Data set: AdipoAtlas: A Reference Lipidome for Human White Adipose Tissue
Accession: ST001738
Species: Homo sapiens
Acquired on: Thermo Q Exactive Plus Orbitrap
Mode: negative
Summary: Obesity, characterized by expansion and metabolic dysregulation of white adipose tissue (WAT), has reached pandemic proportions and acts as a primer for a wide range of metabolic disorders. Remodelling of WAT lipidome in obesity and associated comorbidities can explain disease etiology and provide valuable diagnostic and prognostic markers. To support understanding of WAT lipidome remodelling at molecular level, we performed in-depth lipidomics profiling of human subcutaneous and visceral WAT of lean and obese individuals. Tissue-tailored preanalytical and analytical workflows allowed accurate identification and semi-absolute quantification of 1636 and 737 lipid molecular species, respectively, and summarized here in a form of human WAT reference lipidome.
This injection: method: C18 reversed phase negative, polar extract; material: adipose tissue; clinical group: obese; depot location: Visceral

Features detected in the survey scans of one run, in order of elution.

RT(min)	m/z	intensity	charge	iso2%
21.24	578.869	1.1e5	-	-
21.24	634.890	4.5e4	-	-
21.24	644.851	4.3e4	-	-
21.24	640.839	4.0e4	-	-
21.25	440.889	6.9e4	-	-
21.25	646.856	5.9e4	-	-
21.25	458.879	5.8e4	-	-
21.25	537.900	4.6e4	-	-
21.25	589.901	4.3e4	-	-
21.26	401.925	4.3e4	-	-
21.28	134.865	1.0e6	-	-
21.28	695.640	4.1e4	-	-
21.29	216.937	4.1e4	-	-
21.31	160.976	1.6e5	-	-
21.33	664.625	3.5e5	1	-
21.33	694.636	6.0e4	-	-
21.33	654.596	5.6e4	-	-
21.36	846.659	6.2e4	1	24
21.37	885.706	1.1e5	1	-
21.37	115.021	7.1e4	-	-
21.37	924.676	5.7e4	1	-
21.37	104.021	5.0e4	-	-
21.38	856.688	2.6e5	1	14
21.42	799.666	5.6e4	-	-
21.42	1120.800	4.0e4	-	-
21.42	1199.627	4.3e4	-	-
21.43	205.014	4.0e4	-	-
21.44	135.010	6.6e4	-	-
21.45	849.662	7.0e4	1	-
21.45	800.671	4.1e4	-	-
21.46	927.678	6.9e5	1	16
21.46	995.665	3.2e5	1	15
21.46	1063.653	1.6e5	1	18
21.46	1131.640	9.2e4	1	-
21.46	668.620	8.2e4	1	-
21.46	917.649	6.6e4	-	-
21.46	989.648	4.0e4	1	-
21.53	256.955	6.8e4	-	-
21.53	1061.774	4.7e4	1	25
21.56	160.976	1.6e5	-	-
21.56	971.759	4.7e4	1	-
21.59	682.626	1.1e5	1	-
21.59	970.756	7.2e4	-	-
21.62	680.619	1.1e6	1	-
21.62	670.591	2.5e5	1	28
21.62	706.635	1.4e5	1	11
21.62	697.610	1.1e5	1	-
21.62	112.987	5.0e4	-	-
21.63	134.865	1.0e6	-	-
21.67	160.976	1.5e5	-	-
21.70	134.865	1.0e6	-	-
21.74	652.625	6.1e4	1	-
21.74	670.608	3.9e4	1	-
21.74	134.865	1.1e6	-	-
21.74	678.640	6.3e5	1	12
21.74	669.615	6.4e4	-	-
21.74	112.987	5.0e4	-	-
21.76	176.952	3.8e4	-	-
21.78	668.612	1.3e5	-	-
21.78	157.872	3.9e4	-	-
21.79	692.656	4.0e4	-	-
21.84	1134.816	3.8e4	1	-
21.86	134.865	1.1e6	-	-
21.87	265.875	5.0e4	-	-
21.88	160.976	1.7e5	-	-
21.90	158.978	1.1e6	-	-
21.91	288.936	5.8e4	-	-
21.91	312.875	3.8e4	-	-
21.92	508.876	7.4e4	-	-
21.92	1075.790	6.9e4	1	-
21.92	311.934	3.9e4	-	-
21.93	138.860	1.3e5	-	-
21.93	136.863	7.0e5	-	-
21.99	873.706	7.4e4	-	-
21.99	370.886	5.2e4	-	-
22.01	134.866	3.7e5	-	-
22.01	284.924	4.4e4	-	-
22.02	984.771	1.2e5	-	-
22.02	720.632	5.8e4	1	-
22.02	697.645	5.8e4	-	-
22.02	808.613	5.2e4	-	-
22.02	874.710	3.9e4	-	-
22.02	763.626	3.8e4	-	-
22.03	134.865	1.2e6	-	-
22.05	695.639	1.1e6	1	-
22.05	684.606	6.6e5	1	31
22.05	711.625	2.6e5	1	10
22.05	985.775	7.6e4	-	-
22.05	762.622	5.7e4	-	-
22.05	720.650	5.6e4	-	-
22.07	263.877	1.0e5	-	-
22.07	394.892	4.0e4	-	-
22.12	492.899	3.9e4	-	-
22.12	158.975	5.2e5	-	-
22.13	134.865	1.1e6	-	-
22.15	216.937	5.0e4	-	-
22.15	598.854	4.6e4	-	-
22.18	232.914	7.5e4	-	-
22.19	134.865	1.1e6	-	-
22.19	300.902	7.9e4	-	-
22.20	158.978	1.1e6	-	-
22.22	588.837	3.9e4	-	-
22.23	160.935	4.7e4	-	-
22.25	436.877	9.4e4	-	-
22.25	158.975	5.2e5	-	-
22.25	368.889	1.4e5	-	-
22.25	644.851	5.0e4	-	-
22.25	530.867	4.9e4	-	-
22.25	583.884	4.3e4	-	-
22.26	424.911	4.6e4	-	-
22.29	650.868	2.1e5	-	-
22.29	498.916	1.2e5	-	-
22.29	572.851	9.8e4	-	-
22.29	379.922	5.7e4	-	-
22.29	605.888	5.2e4	-	-
22.30	134.865	1.1e6	-	-
22.30	446.906	4.8e5	-	-
22.30	514.893	4.7e5	-	-
22.30	582.881	3.3e5	-	-
22.30	696.651	4.1e4	-	-
22.30	560.886	3.9e4	-	-
22.31	998.787	1.5e5	1	-
22.33	216.937	5.4e4	-	-
22.35	134.865	1.1e6	-	-
22.37	822.628	6.9e4	-	-
22.37	711.660	6.0e4	-	-
22.38	776.638	7.3e4	-	-
22.40	701.622	1.0e5	1	-
22.40	734.647	6.0e4	1	-
22.41	698.622	6.8e5	1	-
22.41	777.642	4.0e4	-	-
22.44	725.641	2.5e5	1	17
22.44	700.618	1.9e5	-	-
22.44	458.879	7.9e4	-	-
22.44	823.631	3.7e4	-	-
22.48	134.865	1.1e6	-	-
22.48	158.978	1.1e6	-	-
22.48	786.843	7.1e4	-	-
22.48	887.722	4.8e4	1	-
22.56	158.978	1.1e6	-	-
22.56	134.865	1.0e6	-	-
22.58	640.839	7.4e4	-	-
22.58	230.900	4.2e4	-	-
22.60	160.976	1.7e5	-	-
22.61	158.975	5.4e5	-	-
22.61	636.828	4.7e4	-	-
22.62	390.892	9.7e4	-	-
22.63	216.937	5.1e4	-	-
22.64	134.865	1.1e6	-	-
22.64	718.855	1.3e5	-	-
22.64	504.864	1.1e5	-	-
22.64	352.912	8.1e4	-	-
22.65	570.837	4.3e4	-	-
22.65	462.880	3.9e4	-	-
22.69	1012.803	8.0e4	1	27
22.70	116.928	7.9e4	-	-
22.70	190.888	3.8e4	-	-
22.71	159.975	7.7e4	-	-
22.76	146.966	8.7e4	-	-
22.76	500.852	7.2e4	-	-
22.76	226.963	4.7e4	-	-
22.78	105.017	9.7e4	-	-
22.78	191.946	4.5e4	-	-
22.80	854.830	4.5e4	-	-
22.80	181.976	3.8e4	-	-
22.82	376.903	1.4e5	-	-
22.82	444.891	1.3e5	-	-
22.82	296.890	1.1e5	-	-
22.82	568.840	7.7e4	-	-
22.82	298.887	7.2e4	-	-
22.82	526.866	7.1e4	-	-
22.82	134.865	1.0e6	-	-
22.82	100.933	3.2e5	-	-
22.82	354.909	3.9e4	-	-
22.84	594.842	5.7e4	-	-
22.87	119.947	6.8e4	-	-
22.87	101.934	4.7e4	-	-
22.88	442.894	4.0e5	-	-
22.88	510.881	3.6e5	-	-
22.88	578.869	2.8e5	-	-
22.88	604.871	1.2e5	-	-
22.88	634.890	7.5e4	-	-
22.88	537.900	6.7e4	-	-
22.88	526.855	6.5e4	-	-
22.89	102.957	5.2e5	-	-
22.89	860.847	5.8e4	-	-
22.89	420.899	3.9e4	-	-
22.89	432.865	6.3e4	-	-
22.90	137.035	6.7e4	-	-
22.90	364.877	6.6e4	-	-
22.90	447.909	4.5e4	-	-
22.91	158.978	1.1e6	-	-
22.91	158.975	6.1e5	-	-
22.91	512.878	1.2e5	-	-
22.91	594.854	5.7e4	-	-
22.91	434.862	4.9e4	-	-
22.91	506.861	3.8e4	-	-
22.92	520.910	1.2e6	-	-
22.92	536.884	1.4e5	-	-
22.92	333.938	1.3e5	-	-
22.92	714.843	1.1e5	-	-
22.92	589.901	9.4e4	-	-
22.92	469.913	8.0e4	-	-
22.92	672.859	7.3e4	-	-
22.92	708.826	5.5e4	-	-
22.92	657.888	5.1e4	-	-
22.92	515.896	4.8e4	-	-
22.92	502.849	4.8e4	-	-
22.92	740.846	4.5e4	-	-
22.92	488.887	3.8e4	-	-
22.92	776.814	3.8e4	-	-
22.93	265.950	7.4e4	-	-
22.95	323.909	3.8e4	-	-
22.96	401.925	9.4e4	-	-
22.98	134.865	1.0e6	-	-
22.98	374.906	3.9e5	-	-
22.98	443.897	3.8e4	-	-
22.98	172.929	3.7e4	-	-
22.99	646.856	1.8e5	-	-
23.01	116.921	6.1e4	-	-
23.01	588.897	7.8e5	-	-
23.01	115.921	4.4e5	-	-
23.01	1026.819	6.1e4	1	-
23.02	580.865	8.8e4	-	-
23.02	228.903	6.5e4	-	-
23.02	928.835	3.9e4	-	-
23.03	702.878	4.3e4	-	-
23.10	134.865	8.9e5	-	-
23.11	716.839	4.4e4	-	-
23.14	134.047	4.4e4	-	-
23.15	566.903	1.1e5	-	-
23.16	205.014	5.4e4	-	-
23.20	521.913	1.1e5	-	-
23.20	850.818	4.8e4	-	-
23.21	782.831	8.1e4	-	-
23.21	848.771	4.5e4	1	-
23.27	307.922	3.9e4	-	-
23.29	165.979	2.0e5	-	-
23.30	160.976	1.6e5	-	-
23.30	648.853	6.9e4	-	-
23.30	216.937	5.3e4	-	-
23.30	458.868	5.0e4	-	-
23.31	656.885	3.7e5	-	-
23.31	792.860	1.2e5	-	-
23.31	1309.916	3.9e4	-	-
23.32	158.978	1.1e6	-	-
23.32	724.872	2.2e5	-	-
23.38	299.919	5.7e4	-	-
23.40	366.874	4.4e4	-	-
23.41	210.059	9.9e4	-	-
23.42	522.914	4.3e4	-	-
23.52	181.976	4.0e4	-	-
23.52	1324.935	3.9e4	-	-
23.61	205.014	5.2e4	-	-
23.64	158.978	1.0e6	-	-
23.64	1323.932	4.4e4	-	-
23.65	117.056	4.3e4	-	-
23.67	205.014	4.8e4	-	-
23.70	158.978	1.0e6	-	-
23.73	160.976	1.6e5	-	-
23.80	160.976	1.6e5	-	-
23.80	128.035	7.1e4	-	-
23.81	112.999	3.9e4	-	-
23.91	216.937	4.3e4	-	-
23.91	132.868	1.2e6	-	-
23.91	158.978	1.1e6	-	-
23.94	724.872	1.9e5	-	-
23.94	792.860	1.1e5	1	-
23.94	782.831	6.0e4	-	-
23.94	860.847	5.6e4	-	-
23.94	568.840	5.3e4	-	-
23.95	640.839	4.4e4	-	-
23.95	740.846	3.8e4	-	-
23.97	263.877	4.8e4	-	-
23.98	112.983	4.8e4	-	-
23.99	112.999	4.0e4	-	-
24.00	714.843	1.0e5	-	-
24.00	718.855	8.1e4	-	-
24.00	672.859	5.9e4	-	-
24.00	648.853	4.6e4	-	-
24.00	657.888	4.3e4	1	-
24.01	158.978	1.1e6	-	-
24.07	160.976	1.7e5	-	-
24.08	112.983	5.7e4	-	-
24.08	181.976	4.2e4	-	-
24.10	205.014	4.0e4	-	-
24.15	293.176	6.4e4	-	-
24.15	204.017	4.8e4	-	-
24.16	231.931	1.7e5	-	-
24.16	138.987	5.7e4	-	-
24.16	205.014	5.4e4	-	-
24.19	160.976	1.9e5	-	-
24.20	133.012	4.3e4	-	-
24.22	205.014	6.3e4	-	-
24.27	181.976	4.3e4	-	-
24.32	160.976	1.8e5	-	-
24.35	216.937	4.9e4	-	-
24.38	761.597	7.6e4	-	-
24.41	132.868	1.2e6	-	-
24.42	725.876	3.9e4	-	-
24.42	454.927	5.6e4	-	-
24.42	605.888	5.5e4	-	-
24.42	458.868	4.4e4	-	-
24.47	138.860	7.9e4	-	-
24.49	646.856	1.7e5	-	-
24.49	500.852	6.2e4	-	-
24.49	298.887	5.8e4	-	-
24.50	526.855	4.7e4	-	-
24.50	702.878	4.6e4	-	-
24.50	636.828	4.3e4	-	-
24.50	354.909	3.9e4	-	-
24.51	656.885	3.9e5	-	-
24.51	374.906	3.9e5	-	-
24.51	604.872	1.2e5	1	-
24.51	469.913	8.2e4	-	-
24.51	436.877	7.0e4	-	-
24.51	526.866	5.4e4	-	-
24.51	594.854	4.4e4	-	-
24.51	570.837	4.2e4	-	-
24.52	588.898	7.9e5	-	-
24.52	514.893	3.4e5	-	-
24.52	578.869	2.8e5	1	31
24.52	566.903	1.3e5	1	-
24.52	296.890	9.5e4	-	-
24.52	537.900	6.1e4	-	-
24.52	568.840	6.0e4	-	-
24.52	502.850	4.0e4	-	-
24.52	366.875	4.0e4	-	-
24.52	511.885	3.9e4	-	-
24.53	333.938	1.1e5	-	-
24.53	504.864	7.8e4	-	-
24.53	648.853	5.5e4	-	-
24.53	740.846	4.9e4	-	-
24.53	112.999	4.1e4	-	-
24.54	520.910	1.1e6	1	4
24.54	442.894	4.0e5	-	-
24.54	582.881	2.5e5	-	-
24.54	444.891	1.3e5	-	-
24.54	792.860	1.1e5	1	-
24.54	572.851	7.0e4	-	-
24.54	432.865	6.2e4	-	-
24.54	850.818	5.3e4	-	-
24.54	594.843	4.5e4	-	-
24.54	928.835	4.1e4	-	-
24.54	556.874	4.0e4	-	-
24.55	510.881	3.5e5	-	-
24.55	536.884	1.4e5	-	-
24.55	714.844	1.1e5	-	-
24.55	718.855	9.9e4	-	-
24.55	401.925	7.8e4	-	-
24.55	672.859	7.1e4	-	-
24.55	860.847	6.6e4	-	-
24.55	364.877	6.1e4	-	-
24.55	782.831	7.9e4	1	-
24.55	263.877	4.8e4	-	-
24.56	724.872	2.1e5	-	-
24.56	650.868	1.5e5	-	-
24.56	512.878	1.1e5	-	-
24.56	458.879	5.9e4	-	-
24.56	640.839	5.7e4	-	-
24.57	498.916	1.4e5	1	-
24.57	589.901	8.9e4	1	-
24.57	634.890	8.2e4	-	-
24.57	786.843	5.4e4	-	-
24.57	657.888	4.9e4	1	-
24.57	488.887	4.1e4	-	-
24.58	181.976	4.0e4	-	-
24.66	160.976	2.1e5	-	-
24.67	138.019	8.2e4	-	-
24.71	205.014	6.1e4	-	-
24.71	181.976	3.9e4	-	-
24.72	160.976	2.2e5	-	-
24.76	204.017	4.5e4	-	-
24.77	204.124	1.1e5	-	-
24.77	112.999	4.1e4	-	-
24.78	160.976	2.1e5	-	-
24.80	121.029	1.2e5	1	-
24.84	181.976	3.8e4	-	-
24.87	160.976	2.1e5	-	-
24.92	160.976	1.8e5	-	-
24.94	160.976	2.0e5	-	-
25.05	139.007	3.2e5	-	-
25.05	160.976	1.9e5	-	-
25.05	782.831	8.7e4	-	-
25.10	216.937	5.2e4	-	-
25.12	716.839	4.3e4	-	-
25.15	265.950	7.7e4	-	-
25.16	578.869	3.3e5	1	-
25.17	134.865	8.9e5	-	-
25.19	496.949	4.2e4	-	-
25.20	160.976	1.9e5	-	-
25.25	160.976	1.9e5	-	-
25.29	216.937	6.5e4	-	-
25.33	172.941	4.3e4	-	-
25.34	134.866	9.0e5	-	-
25.45	704.815	4.2e4	-	-
25.50	160.976	2.0e5	-	-
25.53	657.888	5.6e4	-	-
25.63	636.828	5.5e4	-	-
25.63	137.024	9.1e4	-	-
